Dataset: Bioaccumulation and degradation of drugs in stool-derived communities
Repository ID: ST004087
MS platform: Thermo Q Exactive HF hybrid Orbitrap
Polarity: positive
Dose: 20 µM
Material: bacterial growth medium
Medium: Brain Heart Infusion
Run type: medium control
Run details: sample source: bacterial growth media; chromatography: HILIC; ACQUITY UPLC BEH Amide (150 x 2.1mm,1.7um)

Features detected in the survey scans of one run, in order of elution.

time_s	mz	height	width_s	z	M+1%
139	441.235	6.7e5	2	-	-
139	104.932	5.3e5	4	-	-
140	265.112	3.7e6	2	1	16
140	87.094	1.5e6	2	-	-
140	558.313	6.2e5	3	-	-
140	75.032	6.1e5	3	-	-
140	554.338	6.0e5	8	-	-
140	305.066	1.8e6	3	-	-
140	431.232	1.7e6	3	-	-
140	242.161	1.6e6	5	-	-
140	227.152	1.4e6	2	-	-
140	195.161	1.4e6	3	-	-
141	209.129	3.3e6	2	-	-
141	524.308	2.0e6	3	-	-
141	264.111	1.9e6	3	-	-
141	300.041	1.8e6	2	-	-
141	548.307	1.3e6	3	-	-
141	391.208	1.1e6	3	-	-
141	334.179	9.7e5	2	-	-
141	235.119	4.8e5	3	-	-
141	295.165	3.1e6	3	-	-
141	196.097	2.3e6	2	-	-
141	332.218	2.0e6	4	-	-
141	618.259	1.5e6	3	-	-
141	359.229	1.1e6	3	-	-
141	171.113	6.7e5	2	-	-
141	141.001	5.2e5	4	-	-
141	203.223	4.6e6	3	-	-
141	69.070	2.9e6	2	-	-
141	711.361	2.1e6	2	2	64
141	550.793	2.1e6	2	2	54
141	588.351	1.8e6	2	1	31
141	227.139	1.6e6	2	-	-
141	360.192	1.6e6	2	-	-
141	230.152	1.5e6	3	-	-
141	569.771	1.1e6	2	-	-
141	765.487	9.3e5	2	-	-
141	366.202	8.9e5	2	-	-
141	286.140	8.4e5	2	-	-
141	88.112	8.1e5	3	-	-
141	70.066	7.9e5	2	-	-
141	292.166	7.7e5	2	-	-
142	330.166	3.9e6	5	1	20
142	326.148	3.2e6	3	-	-
142	144.102	3.0e6	2	-	-
142	461.261	2.2e6	3	-	-
142	368.122	2.0e6	2	-	-
142	233.044	1.5e6	2	-	-
142	239.114	1.5e6	2	-	-
142	384.190	1.3e6	2	-	-
142	631.346	1.2e6	2	-	-
142	397.185	1.1e6	1	-	-
142	370.174	1.1e6	3	-	-
142	213.123	8.9e5	2	-	-
142	600.246	8.4e5	2	-	-
142	626.307	6.1e5	2	-	-
142	84.081	6.0e5	2	-	-
142	463.255	5.1e5	2	-	-
142	360.132	3.6e6	2	-	-
142	182.081	3.0e6	2	-	-
142	212.139	1.9e6	2	-	-
142	356.159	1.9e6	2	-	-
142	270.156	1.5e6	2	-	-
142	160.097	1.4e6	2	-	-
142	130.087	1.0e6	2	-	-
142	102.092	8.4e5	2	-	-
142	204.123	6.9e5	2	-	-
142	404.158	5.4e5	2	-	-
142	450.244	4.5e5	2	-	-
142	260.053	4.3e5	2	-	-
143	313.128	4.7e6	2	-	-
143	614.307	2.2e6	2	-	-
143	839.449	2.1e6	2	-	-
143	358.120	1.6e6	2	-	-
143	591.254	1.5e6	2	-	-
143	539.319	1.1e6	2	-	-
143	689.435	8.8e5	2	-	-
143	585.254	7.8e5	2	-	-
143	242.114	7.2e5	2	-	-
143	456.282	6.6e5	2	-	-
143	329.182	3.9e6	2	-	-
143	275.172	3.4e6	2	-	-
143	320.164	2.9e6	2	-	-
143	346.234	2.4e6	3	-	-
143	617.329	2.0e6	2	-	-
143	821.439	1.5e6	3	-	-
143	553.298	4.0e6	2	-	-
143	326.207	3.5e6	4	-	-
143	257.147	2.7e6	3	-	-
143	443.286	2.7e6	3	-	-
143	104.071	2.4e6	1	-	-
143	221.092	1.3e6	1	-	-
144	318.202	2.5e6	3	-	-
144	281.150	2.4e6	2	-	-
144	140.068	2.2e6	3	-	-
144	751.365	8.6e5	6	-	-
144	118.449	3.0e6	2	-	-
144	236.162	2.7e6	2	-	-
144	302.521	1.0e6	4	-	-
144	104.929	8.7e5	4	-	-
145	292.166	4.4e6	2	-	-
145	70.066	2.6e6	3	-	-
145	181.097	2.4e6	2	-	-
145	97.076	1.8e6	2	-	-
145	371.193	1.1e6	5	-	-
145	62.061	3.6e6	2	-	-
145	673.295	2.2e6	4	-	-
146	208.181	4.8e6	2	-	-
146	635.340	3.9e6	2	1	49
146	600.246	3.3e6	2	-	-
146	805.390	2.4e6	2	-	-
146	300.192	2.1e6	3	-	-
146	510.329	1.7e6	2	-	-
146	389.239	1.3e6	2	-	-
146	64.038	1.2e6	2	-	-
146	284.197	1.1e6	2	-	-
146	392.229	1.0e6	1	-	-
146	88.112	6.6e5	6	-	-
146	81.150	5.9e5	2	-	-
146	747.338	3.6e6	2	1	41
146	224.139	2.4e6	2	-	-
146	518.265	2.3e6	2	-	-
146	243.109	2.0e6	4	-	-
146	254.161	1.7e6	2	-	-
146	87.027	1.7e6	2	-	-
146	242.113	1.6e6	2	-	-
146	100.076	1.5e6	2	-	-
146	486.292	1.4e6	1	-	-
146	320.162	1.3e6	2	-	-
146	151.055	1.2e6	2	-	-
146	814.456	1.2e6	2	-	-
146	610.356	1.1e6	2	-	-
146	371.229	9.2e5	2	-	-
146	736.429	9.1e5	2	-	-
146	171.113	7.2e5	2	-	-
146	415.255	7.2e5	4	-	-
146	442.266	6.2e5	2	-	-
146	403.255	5.8e5	2	-	-
146	200.165	5.7e5	5	-	-
146	316.198	5.4e5	2	-	-
146	297.155	5.2e5	2	-	-
147	102.055	4.6e6	2	-	-
147	151.058	2.8e6	2	-	-
147	276.134	2.7e6	2	-	-
147	146.081	2.0e6	2	-	-
147	417.213	1.8e6	2	-	-
147	796.364	1.7e6	2	1	56
147	450.245	1.5e6	2	-	-
147	357.177	1.4e6	4	-	-
147	61.011	1.3e6	2	-	-
147	145.097	1.1e6	2	-	-
147	314.207	1.1e6	3	-	-
147	241.155	9.9e5	2	-	-
147	157.102	9.4e5	2	-	-
147	112.103	5.9e5	2	-	-
147	675.419	4.9e5	2	-	-
147	370.174	4.6e5	3	-	-
147	195.161	2.8e6	2	-	-
147	553.334	2.4e6	3	1	50
147	221.092	1.6e6	2	-	-
147	141.082	1.5e6	2	-	-
147	401.287	9.7e5	2	-	-
147	795.424	6.0e5	2	1	66
147	444.282	5.8e5	2	-	-
147	456.282	5.3e5	3	-	-
147	272.197	3.5e5	3	-	-
147	72.488	2.6e6	2	-	-
147	306.147	1.6e6	2	-	-
147	126.103	1.0e6	2	-	-
147	148.043	8.7e5	3	-	-
147	326.705	8.2e5	2	-	-
147	217.118	7.5e5	2	-	-
147	352.187	6.9e5	4	-	-
147	769.482	6.4e5	2	-	-
147	84.266	5.5e5	2	-	-
147	300.203	5.4e5	2	-	-
147	710.456	5.4e5	1	-	-
147	130.050	4.9e5	2	-	-
147	382.245	4.8e5	3	-	-
147	303.155	4.5e5	2	-	-
147	540.309	4.2e5	3	-	-
147	375.212	4.1e5	2	-	-
147	440.250	4.0e5	2	-	-
148	72.489	1.4e6	2	-	-
148	652.904	1.4e6	2	-	-
148	155.082	1.2e6	3	-	-
148	163.098	1.1e6	2	-	-
148	163.102	7.5e5	2	-	-
148	72.600	7.3e5	2	-	-
148	350.173	5.1e5	3	-	-
148	72.601	4.3e5	2	-	-
148	244.129	4.1e5	2	-	-
148	125.071	3.8e5	5	-	-
148	706.323	3.8e5	3	-	-
148	378.202	3.8e6	3	1	24
148	86.060	2.2e6	2	-	-
148	330.202	2.0e6	3	1	20
148	472.277	1.9e6	2	1	19
148	270.156	1.6e6	5	-	-
148	274.176	1.4e6	3	-	-
148	357.213	1.3e6	3	1	21
148	289.139	1.2e6	2	-	-
148	157.097	1.2e6	3	-	-
148	103.087	1.1e6	2	-	-
148	359.229	6.9e5	3	-	-
148	391.208	5.7e5	2	-	-
148	198.124	5.6e5	2	-	-
148	318.203	5.0e5	2	-	-
148	118.597	5.0e5	2	-	-
148	229.118	4.7e5	3	-	-
148	126.055	3.8e5	4	-	-
148	182.985	3.6e5	3	-	-
148	387.224	3.5e5	2	-	-
149	411.260	4.5e6	3	1	16
149	286.176	4.4e6	2	1	13
149	181.097	2.8e6	2	-	-
149	130.086	2.7e6	2	-	-
149	546.292	1.9e6	2	1	43
149	245.150	1.8e6	2	-	-
149	187.108	1.7e6	2	-	-
149	449.240	1.6e6	2	-	-
149	373.245	1.6e6	4	-	-
149	262.119	1.6e6	2	-	-
149	470.297	1.5e6	4	1	23
149	367.150	1.4e6	2	-	-
149	429.271	1.2e6	4	-	-
149	698.408	1.2e6	4	1	36
149	84.081	1.1e6	5	-	-
149	365.192	9.0e5	4	-	-
149	218.102	8.5e5	2	-	-
149	620.272	8.4e5	2	1	53
149	158.081	7.8e5	2	-	-
149	302.207	7.1e5	4	-	-
149	201.123	7.0e5	3	-	-
149	446.261	6.4e5	2	-	-
149	447.227	6.1e5	4	-	-
149	723.439	5.4e5	3	-	-
149	254.114	5.3e5	3	-	-
149	385.208	5.1e5	2	-	-
149	397.245	5.0e5	3	-	-
149	226.082	4.8e5	2	-	-
149	525.304	4.8e5	2	-	-
149	176.092	4.8e5	2	-	-
149	484.241	4.6e5	2	-	-
149	402.235	4.5e5	2	-	-
149	167.082	4.1e5	2	-	-
149	360.213	3.6e5	3	-	-
149	479.298	3.4e5	3	-	-
149	433.242	3.3e6	2	-	-
149	245.161	2.8e6	2	-	-
149	780.391	2.7e6	2	1	41
149	681.322	2.4e6	3	1	31
149	245.125	1.7e6	2	-	-
149	354.200	1.7e6	2	-	-
149	328.139	1.5e6	3	-	-
149	310.174	1.4e6	2	-	-
149	568.274	1.3e6	1	-	-
149	224.176	1.2e6	2	-	-
149	141.066	1.1e6	2	-	-
149	122.064	9.1e5	2	-	-
149	156.077	6.3e5	2	-	-
149	720.391	5.9e5	2	-	-
149	105.037	5.8e5	4	-	-
149	407.228	5.0e5	3	-	-
149	506.297	4.3e5	2	-	-
149	380.193	4.2e5	2	-	-
149	322.175	4.1e5	1	-	-
149	301.116	4.1e5	2	-	-
149	147.090	3.7e5	2	-	-
149	225.121	4.2e6	3	-	-
149	551.300	1.9e6	2	2	55
149	708.381	1.8e6	2	1	46
149	89.071	1.2e6	2	-	-
149	562.291	1.0e6	2	-	-
149	134.113	8.1e5	2	-	-
149	183.113	7.5e5	3	-	-
149	555.245	7.4e5	6	-	-
149	588.303	6.4e5	3	-	-
149	194.022	4.5e5	2	-	-
150	243.134	1.6e6	4	1	16
150	525.267	1.4e6	3	1	28
150	573.282	1.4e6	2	2	73
150	730.363	1.2e6	2	1	39
150	222.121	1.1e6	2	-	-
150	181.058	8.2e5	2	-	-
150	607.777	7.4e5	2	2	38
150	245.090	6.8e5	4	-	-
150	798.350	3.7e5	2	-	-
150	247.103	1.5e6	5	-	-
150	641.270	6.4e5	2	2	64
150	675.263	3.9e5	2	2	70
150	327.090	3.8e5	4	-	-
151	313.038	1.7e6	2	-	-
151	547.249	1.2e6	3	1	25
151	136.076	1.0e6	3	-	-
151	315.090	8.6e5	4	-	-
151	350.121	7.8e5	3	-	-
151	267.072	7.2e5	2	-	-
151	770.851	6.5e5	3	-	-
151	259.103	6.0e5	3	-	-
151	383.078	5.5e5	4	-	-
151	449.013	5.5e5	2	-	-
151	497.995	4.5e5	2	-	-
151	335.059	3.6e5	2	-	-
151	725.285	3.5e5	3	-	-
151	307.084	3.4e5	2	-	-
151	498.902	4.1e6	3	1	8
151	362.020	3.6e6	2	1	12
151	245.051	2.9e6	2	1	10
151	294.032	2.1e6	2	-	-
151	634.876	1.6e6	3	1	10
151	381.026	1.6e6	2	-	-
151	702.864	1.1e6	3	-	-
151	301.110	9.4e5	2	-	-
151	430.007	9.0e5	2	-	-
151	215.127	7.0e5	2	-	-
151	201.087	6.8e5	3	-	-
151	838.839	6.4e5	2	-	-
151	705.950	6.3e5	2	-	-
151	569.231	6.3e5	2	-	-
151	703.304	4.8e5	3	-	-
151	236.112	4.5e5	2	-	-
151	203.077	4.0e5	2	-	-
151	434.000	4.1e6	2	-	-
151	86.060	3.7e6	1	-	-
151	501.988	2.4e6	2	1	14
151	569.975	1.5e6	2	-	-
151	637.962	8.6e5	2	-	-
151	170.100	8.1e5	2	-	-
151	437.086	7.8e5	2	-	-
151	119.084	7.0e5	4	-	-
151	505.074	6.6e5	2	-	-
151	369.099	5.0e5	2	-	-
151	523.212	4.5e5	2	-	-
151	573.061	4.5e5	2	-	-
151	773.937	4.0e5	2	-	-
152	163.054	4.1e6	3	1	7
152	185.115	2.6e6	4	1	11
152	566.889	2.3e6	4	-	-
152	218.152	5.6e5	4	-	-
152	105.043	5.1e5	4	-	-
152	146.118	4.6e6	4	1	7
152	70.066	4.4e6	2	-	-
152	301.075	3.3e6	2	-	-
152	126.137	2.8e6	3	-	-
152	497.205	1.9e6	3	1	21
152	236.072	1.8e6	4	-	-
152	369.062	1.6e6	2	-	-
152	176.066	1.3e6	3	-	-
152	277.114	1.3e6	3	-	-
152	345.101	8.6e5	3	-	-
152	399.235	7.6e5	3	-	-
152	132.003	7.1e5	3	-	-
152	80.131	7.0e5	3	-	-
152	491.250	6.4e5	4	-	-
152	437.050	6.2e5	2	-	-
152	589.147	6.1e5	2	-	-
152	206.040	6.1e5	2	-	-
152	331.085	5.8e5	2	-	-
152	519.186	5.7e5	3	-	-
152	274.027	5.3e5	2	-	-
152	402.124	5.3e5	2	-	-
152	338.119	5.1e5	2	-	-
152	304.124	5.1e5	2	-	-
152	424.217	4.5e5	4	-	-
152	513.233	4.2e5	3	-	-
152	101.004	4.0e5	4	-	-
152	541.168	3.9e5	2	-	-
152	413.089	3.8e5	2	-	-
152	517.037	3.8e5	2	-	-
153	377.976	2.6e6	2	-	-
153	445.964	1.8e6	2	-	-
153	216.022	1.3e6	2	-	-
153	521.160	1.2e6	2	-	-
153	313.075	9.9e5	2	-	-
153	513.951	9.7e5	2	3	82
153	275.062	7.3e5	2	-	-
153	381.062	6.6e5	3	-	-
153	340.185	6.2e5	3	-	-
153	243.077	6.1e5	3	-	-
153	363.997	6.0e5	2	-	-
153	581.938	5.4e5	2	-	-
153	338.169	5.2e5	3	-	-
153	372.113	4.4e5	2	-	-
153	449.050	4.3e5	2	-	-
153	356.180	3.9e5	5	-	-
153	577.227	3.7e5	3	-	-
153	192.024	3.6e5	2	-	-
153	148.035	4.2e6	3	-	-
153	228.022	3.2e6	3	-	-
153	296.009	2.0e6	3	-	-
153	180.074	1.6e6	3	-	-
153	255.132	1.5e6	6	-	-
153	376.187	9.7e5	4	-	-
153	263.098	8.9e5	3	-	-
153	249.085	8.7e5	4	-	-
153	296.158	8.3e5	3	-	-
153	380.143	8.2e5	3	-	-
153	274.176	8.2e5	3	-	-
153	284.009	7.9e5	2	-	-
